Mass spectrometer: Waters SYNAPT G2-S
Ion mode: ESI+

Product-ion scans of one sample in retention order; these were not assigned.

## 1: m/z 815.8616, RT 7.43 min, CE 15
[110.0700,21.4];[129.1020,69.2];[182.1776,82.4];[213.0919,27.5];[265.1320,29.1];[272.9213,72.5];[283.7941,100.0];[285.0914,22.0];[334.1237,22.0];[334.1384,23.6];[341.1461,33.0];[350.1370,24.2];[358.1999,26.9];[412.2569,18.7];[458.2436,35.2];[493.2693,22.0];[533.3601,27.5];[550.2288,34.1];[616.1808,36.8];[652.2869,19.8];[656.3033,20.9];[669.3080,21.4];[671.5959,64.8];[693.3643,23.1];[711.7054,32.4];[712.6517,24.2];[751.6452,61.5];[758.6013,30.2];[771.1982,53.9];[785.8964,24.2];[792.3592,27.5];[795.4427,68.1];[800.3820,40.1];[800.5921,52.2];[804.6240,40.6];[809.1251,25.3]

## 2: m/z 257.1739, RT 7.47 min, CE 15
[57.9341,31.7];[74.9378,100.0];[91.0551,26.8];[97.1029,75.6];[107.0841,47.6];[115.9648,29.3];[117.0687,68.3];[125.0931,12.8];[125.0966,41.9];[144.0915,19.5];[152.8949,18.3];[153.0657,54.9];[158.0743,19.5];[159.0781,17.1];[167.0850,30.5];[167.8689,25.6];[174.8674,59.8];[175.8659,17.1];[177.8589,18.3];[179.0852,51.2];[187.1199,51.2];[211.7590,29.3];[215.0235,42.7];[223.0835,21.9];[239.1778,34.2]

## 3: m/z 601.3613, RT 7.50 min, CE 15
[103.0751,0.6];[112.9599,0.6];[133.0864,0.7];[185.0807,0.5];[269.2187,0.7];[310.1248,0.8];[342.3113,0.8];[347.0285,0.5];[379.9283,0.6];[409.6581,0.7];[428.3867,0.7];[466.1971,0.6];[467.9286,0.6];[474.0117,0.9];[511.9290,0.7];[529.8826,0.7];[529.9030,0.6];[535.3228,1.1];[535.7871,0.6];[541.1564,0.7];[543.5819,0.7];[543.6125,0.6];[548.8649,1.2];[556.1671,0.6];[566.3494,0.6];[570.8572,0.6];[575.9183,0.7];[579.9120,0.7];[580.6008,0.5];[582.9092,0.6];[583.6378,0.6];[586.3392,0.6];[586.4958,0.5];[591.3528,0.8];[599.8562,0.9];[601.3629,100.0]

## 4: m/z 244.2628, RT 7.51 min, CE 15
[93.0459,58.5];[117.0171,100.0];[118.0660,36.6];[120.0812,61.0];[124.0880,46.3];[129.0685,39.0];[147.0825,63.4];[147.9094,39.0];[153.0666,36.6];[156.8920,46.3];[179.0902,90.2];[191.0047,63.4];[203.0935,46.3];[208.8085,55.9];[215.0871,43.9]

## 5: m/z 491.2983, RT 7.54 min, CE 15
[58.9287,2.2];[63.9609,1.5];[65.0734,1.2];[76.9810,3.9];[81.8885,1.3];[95.9544,2.0];[97.0165,8.0];[97.0317,13.5];[110.0798,2.2];[112.0361,2.1];[120.8343,2.9];[128.0601,4.2];[160.0610,2.4];[179.2293,2.5];[189.0381,1.8];[195.8536,4.1];[204.8094,1.1];[215.0764,1.5];[219.0609,2.1];[236.8345,2.4];[244.7285,1.4];[255.3078,1.3];[279.2180,1.2];[307.2410,5.6];[363.8123,2.4];[377.3264,1.4];[392.1277,1.4];[398.7643,1.3];[400.4282,1.7];[408.2612,1.3];[425.4540,1.3];[443.7023,1.4];[457.8167,1.4];[476.2043,1.3];[482.8173,1.2];[491.2984,100.0]

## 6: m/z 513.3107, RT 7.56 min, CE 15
[100.9917,1.4];[127.0762,1.6];[157.1008,1.7];[163.0779,1.1];[174.0422,1.0];[208.9569,1.1];[210.1085,1.9];[211.1489,1.2];[213.1532,1.0];[216.8226,4.0];[237.1611,1.1];[277.8028,1.1];[293.7877,1.0];[299.1228,1.7];[302.1216,1.1];[307.7596,1.2];[311.7487,2.3];[313.2631,1.0];[331.8921,1.1];[340.8031,1.3];[376.1552,2.3];[389.2119,1.0];[405.7281,1.5];[412.1745,1.4];[415.7837,1.0];[422.0101,1.1];[435.2196,1.5];[447.2417,1.8];[447.2478,1.1];[451.2528,2.5];[486.9506,1.2];[495.7950,1.1];[496.4015,2.1];[501.2674,1.1];[505.3019,1.5];[513.3113,100.0]

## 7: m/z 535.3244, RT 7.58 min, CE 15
[86.0944,2.1];[100.0204,2.7];[115.0041,2.6];[143.0911,2.7];[164.9859,2.4];[185.0741,2.2];[194.0088,3.7];[299.9535,4.5];[301.9579,3.3];[302.8437,1.9];[362.3453,2.8];[380.7599,1.6];[411.0535,2.8];[413.2569,1.6];[417.1587,2.2];[437.2348,1.8];[443.0532,2.8];[443.1956,2.1];[453.2525,4.6];[455.7380,2.4];[459.4860,1.8];[468.1757,2.2];[469.1703,2.4];[472.4479,2.4];[481.9428,1.7];[484.2434,4.6];[484.2560,4.8];[496.4489,3.3];[500.2273,3.3];[502.3191,2.2];[513.9655,1.8];[515.9593,3.2];[518.2853,2.0];[521.2748,1.8];[521.6442,6.8];[535.3220,100.0]

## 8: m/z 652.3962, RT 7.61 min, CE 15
[83.1020,2.1];[87.0461,0.7];[101.0592,0.7];[209.1036,0.7];[378.3193,0.6];[421.9697,0.7];[471.1429,0.6];[520.0284,0.5];[531.9725,0.6];[557.3282,0.5];[564.3463,0.6];[565.3097,0.7];[585.8312,0.5];[589.3968,0.6];[599.3317,1.0];[600.6735,0.9];[604.4576,0.5];[609.4467,0.7];[614.1765,0.9];[616.3060,0.6];[617.8642,0.6];[626.1102,0.5];[652.3966,100.0]

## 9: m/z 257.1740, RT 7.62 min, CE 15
[64.0109,12.2];[74.9409,21.9];[76.9354,11.4];[79.0534,15.4];[84.9968,27.6];[97.9537,11.4];[98.9895,29.3];[99.0466,12.2];[117.9595,25.9];[123.8793,12.2];[130.0589,100.0];[135.0772,21.9];[136.9321,30.0];[140.0687,33.3];[144.0791,16.9];[156.9979,29.3];[159.0189,37.4];[161.1306,12.2];[171.8599,12.2];[175.8605,16.3];[176.8607,15.4];[180.9222,17.1];[185.8806,16.3];[186.1787,17.9];[201.1271,12.2];[217.0907,24.4];[237.0887,14.6]

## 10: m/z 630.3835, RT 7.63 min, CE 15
[132.1511,2.2];[287.7959,1.3];[563.4666,0.6];[564.6691,0.6];[609.3637,0.6];[630.3832,100.0]

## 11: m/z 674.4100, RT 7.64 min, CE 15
[173.0634,0.6];[173.1305,0.8];[186.1228,0.6];[191.0352,0.8];[265.0039,0.7];[329.4035,0.9];[369.6896,0.7];[387.0173,0.6];[406.2154,0.6];[463.2094,1.0];[477.7154,1.2];[488.3209,0.6];[488.4417,0.7];[500.7434,0.7];[510.2513,0.9];[540.3579,0.6];[540.8928,0.8];[545.3175,0.7];[569.1928,0.7];[584.0645,0.8];[589.3621,0.9];[595.3720,0.9];[611.2660,0.8];[616.1743,1.1];[616.3672,1.4];[638.8624,1.0];[639.8696,0.7];[648.2200,0.8];[650.0921,0.8];[651.3847,0.9];[656.9327,0.9];[666.3976,0.7];[666.6290,0.9];[667.8936,0.7];[669.5422,0.9];[674.4100,100.0]

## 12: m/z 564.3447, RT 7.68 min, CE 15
[51.0461,0.8];[55.0676,3.1];[70.0071,1.9];[75.8894,1.2];[81.0078,2.1];[86.0873,2.0];[97.0101,1.2];[115.0979,1.6];[122.8588,2.7];[136.8347,2.1];[149.0211,1.5];[150.8542,1.9];[177.9090,1.3];[179.1572,1.8];[192.1058,1.2];[196.9271,1.2];[243.7388,1.5];[269.8470,0.8];[290.1674,0.8];[305.7143,1.0];[315.0106,1.1];[351.1049,1.2];[355.7447,0.8];[360.6725,0.8];[387.0811,0.9];[432.9630,0.8];[443.8104,1.1];[453.0175,0.7];[458.0793,0.8];[488.4271,1.4];[502.9366,0.8];[519.1975,0.8];[528.3204,0.7];[543.1594,1.3];[555.8184,0.7];[564.3447,100.0]

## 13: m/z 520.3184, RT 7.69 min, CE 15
[151.0879,1.4];[313.8438,0.6];[317.1220,0.8];[319.1571,0.8];[323.8372,0.6];[328.9217,0.5];[329.1989,0.5];[398.1822,0.7];[426.9609,0.7];[445.0724,0.6];[449.1858,0.7];[462.9917,0.7];[471.7603,0.6];[485.4082,0.6];[489.8289,0.9];[490.2502,1.0];[491.8671,0.6];[512.7969,0.5];[512.8060,0.7];[518.7130,0.7];[520.3187,100.0]

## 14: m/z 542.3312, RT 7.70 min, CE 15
[79.0556,0.7];[101.9278,0.7];[139.8320,0.7];[161.1181,0.9];[174.9411,0.8];[222.0490,0.7];[227.0549,1.0];[271.1532,1.0];[301.7872,0.7];[331.1744,1.1];[361.2786,0.7];[371.7492,0.8];[397.7972,1.0];[420.4051,1.8];[423.5131,0.9];[464.1865,0.7];[469.1890,0.7];[478.2612,0.9];[484.2902,1.3];[488.3690,1.1];[491.7389,1.0];[498.7190,1.3];[504.2091,0.8];[504.3364,0.8];[512.8153,0.7];[514.2907,0.9];[520.6454,1.7];[520.9656,1.1];[520.9750,1.5];[521.2966,1.6];[521.9772,1.0];[530.2751,1.0];[534.3158,0.8];[536.9263,0.8];[539.3223,1.2];[542.3288,100.0]

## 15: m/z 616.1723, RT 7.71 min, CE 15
[498.1477,35.5];[499.1505,13.0];[557.1597,78.8];[558.1632,37.1];[559.1638,6.7];[616.1730,100.0]

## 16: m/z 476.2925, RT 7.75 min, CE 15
[97.1028,1.8];[105.8520,2.7];[125.0630,2.5];[126.9710,3.3];[131.0793,2.8];[164.9839,1.4];[168.0801,2.4];[173.0033,1.3];[176.0114,2.9];[189.0043,1.6];[196.8972,2.9];[214.1098,1.7];[229.0120,1.4];[229.1414,1.9];[229.1508,2.7];[256.1148,1.4];[262.1095,1.6];[295.0032,1.8];[303.1406,2.7];[310.8871,2.3];[328.1530,2.2];[347.7258,2.7];[361.1086,1.8];[377.6665,1.5];[390.1893,1.3];[398.0502,1.5];[403.7789,1.9];[428.0158,1.9];[432.3539,1.4];[452.2099,1.7];[459.2936,2.4];[460.8589,2.0];[462.3093,1.6];[463.2523,1.6];[473.4259,2.9];[476.2927,100.0]

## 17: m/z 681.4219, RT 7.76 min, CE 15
[275.1259,0.6];[377.2221,0.5];[433.9592,0.9];[444.5148,0.8];[465.2596,1.1];[478.3265,0.5];[550.1895,0.5];[577.1910,0.5];[613.3798,1.1];[628.3741,1.0];[638.1493,0.8];[639.1664,0.7];[656.1667,0.6];[658.4021,0.9];[658.6304,0.5];[662.4388,0.6];[670.1885,1.0];[681.4200,100.0]

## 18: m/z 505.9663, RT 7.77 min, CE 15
[116.0190,4.0];[162.0191,3.7];[184.8422,3.7];[219.0315,5.7];[232.0959,4.4];[242.9539,3.7];[256.0529,36.3];[256.0826,3.7];[267.1365,5.2];[269.9470,4.5];[276.1078,3.9];[276.8267,3.2];[287.1082,3.5];[306.3295,28.1];[318.9190,3.9];[322.7592,8.6];[347.0955,3.0];[370.8796,4.9];[375.9686,3.9];[387.2406,4.7];[417.8805,5.4];[421.2386,4.5];[430.9563,4.7];[433.2362,3.2];[445.7572,4.4];[446.5083,6.4];[448.3123,8.4];[458.0692,3.5];[460.7769,5.9];[461.9738,5.4];[464.8245,4.0];[466.1665,6.6];[469.7861,5.2];[478.8148,11.9];[487.4061,5.7];[505.9702,100.0]

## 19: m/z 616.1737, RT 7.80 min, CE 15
[498.1473,39.8];[499.1497,15.9];[557.1603,82.9];[558.1624,29.7];[616.1744,100.0]

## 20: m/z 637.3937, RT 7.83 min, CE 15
[247.0876,0.7];[453.5242,0.6];[489.6642,0.8];[557.3788,0.6];[580.5823,0.7];[585.0495,0.5];[593.3635,0.7];[600.3267,0.6];[602.8524,0.5];[606.8256,0.8];[613.6748,0.5];[626.4536,0.8];[631.1021,0.6];[637.3944,100.0]

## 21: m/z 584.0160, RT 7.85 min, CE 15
[84.0818,7.1];[112.0866,5.8];[142.0843,4.3];[167.9931,5.3];[184.0699,4.1];[184.0772,4.6];[251.1185,5.3];[258.1388,4.3];[264.2606,3.9];[297.1210,4.7];[317.7513,9.3];[378.2094,6.2];[419.7276,3.9];[426.7463,6.4];[426.9955,4.8];[440.2832,7.4];[446.2774,4.9];[467.5445,4.3];[480.2295,5.4];[511.2140,4.4];[513.3132,5.2];[515.9620,6.7];[518.7569,6.3];[519.2766,3.9];[531.3806,4.9];[546.8687,8.6];[549.3358,8.1];[550.3168,9.8];[550.3376,8.9];[553.1730,4.3];[554.3198,4.5];[556.2195,5.3];[576.5748,10.3];[577.2820,4.7];[578.8229,5.2];[584.0170,100.0]

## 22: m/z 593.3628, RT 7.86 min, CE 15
[84.0448,0.6];[133.0820,0.6];[227.0856,0.7];[233.9783,0.6];[297.9177,1.2];[297.9269,1.0];[323.1786,1.0];[345.1891,0.7];[407.0425,1.0];[415.2303,0.5];[421.2377,0.5];[442.7446,0.6];[455.2027,0.8];[480.7495,0.6];[498.5029,0.5];[511.4628,0.7];[512.2906,0.7];[515.4667,0.5];[517.4526,1.1];[543.9140,0.6];[549.9970,0.6];[552.2149,1.1];[571.8234,1.1];[581.3240,0.7];[593.3651,100.0]

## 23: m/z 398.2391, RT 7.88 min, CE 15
[398.2393,100.0]

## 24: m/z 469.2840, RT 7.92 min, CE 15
[109.0676,1.1];[126.0643,1.0];[133.0857,0.9];[143.1042,0.9];[144.0238,1.2];[157.0644,1.0];[182.0597,1.7];[189.1616,1.6];[206.8769,0.8];[227.0599,1.8];[243.1218,1.1];[277.0705,1.4];[286.1090,0.9];[293.1855,1.2];[293.1929,2.4];[295.1194,1.8];[299.1143,0.9];[313.1246,0.9];[345.0922,0.8];[368.8870,1.0];[369.1177,1.0];[370.7657,0.9];[374.2584,1.0];[384.2002,0.8];[422.7933,0.9];[430.1533,1.0];[430.1642,1.3];[434.0449,0.8];[439.7376,1.0];[443.0528,1.1];[448.1367,1.3];[454.2191,0.9];[459.1595,1.3];[464.2354,1.3];[464.6920,1.1];[469.2846,100.0]

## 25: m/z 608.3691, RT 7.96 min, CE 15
[133.0856,0.8];[439.7835,0.6];[554.5479,0.7];[559.3288,0.8];[571.3554,1.1];[571.8646,0.5];[584.8751,0.6];[585.9891,1.0];[586.4880,0.5];[589.4893,1.0];[593.3047,0.6];[608.3695,100.0]

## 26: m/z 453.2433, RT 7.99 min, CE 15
[73.0286,50.0];[128.0698,32.8];[129.0280,21.9];[168.0549,35.9];[173.0183,30.9];[174.9901,39.1];[177.0022,34.4];[194.0621,40.6];[201.0411,34.4];[209.0073,50.0];[209.0563,21.9];[236.0549,26.3];[247.0712,28.1];[247.0853,50.0];[248.8731,31.2];[251.8783,40.6];[258.1429,34.4];[289.7972,40.6];[289.9325,23.4];[311.1973,21.9];[313.2729,48.4];[319.1455,29.7];[328.1061,45.3];[345.9230,23.4];[373.7892,31.2];[374.7823,35.9];[384.3418,32.8];[391.3225,42.2];[415.8509,42.2];[433.2447,55.2];[433.2585,54.7];[438.0512,35.9];[453.2402,100.0]

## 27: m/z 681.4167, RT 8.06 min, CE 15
[632.3231,0.5];[681.4164,100.0]

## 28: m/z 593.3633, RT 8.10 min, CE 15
[593.3646,100.0];[593.4084,0.5];[593.6931,5.2]

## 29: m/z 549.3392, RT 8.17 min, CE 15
[63.9040,1.3];[549.3393,100.0]

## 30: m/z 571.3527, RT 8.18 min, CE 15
[570.3443,1.0];[570.5399,0.5];[571.3528,100.0]

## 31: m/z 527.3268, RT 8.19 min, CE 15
[527.3265,100.0]

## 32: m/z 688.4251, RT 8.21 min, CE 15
[667.0695,0.5];[688.4245,100.0]

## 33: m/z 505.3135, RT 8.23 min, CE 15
[505.3133,100.0];[505.6400,1.0]

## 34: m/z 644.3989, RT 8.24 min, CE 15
[644.3993,100.0]

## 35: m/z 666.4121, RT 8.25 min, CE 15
[665.3992,0.7];[665.4410,31.7];[665.8906,0.7];[666.4127,100.0];[666.4461,15.4];[666.7307,4.3];[666.7452,1.3]

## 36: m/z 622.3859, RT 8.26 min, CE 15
[621.3752,0.5];[621.4158,3.9];[622.3860,100.0];[622.7104,9.1]

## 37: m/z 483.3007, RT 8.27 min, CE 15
[482.2936,0.6];[483.3007,100.0]

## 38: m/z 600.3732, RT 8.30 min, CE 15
[600.3732,100.0]

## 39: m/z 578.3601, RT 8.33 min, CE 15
[577.3917,2.0];[578.3608,100.0];[578.3980,1.6];[578.6844,15.6]

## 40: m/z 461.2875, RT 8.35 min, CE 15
[294.7365,0.7];[391.1827,0.7];[461.2875,100.0]
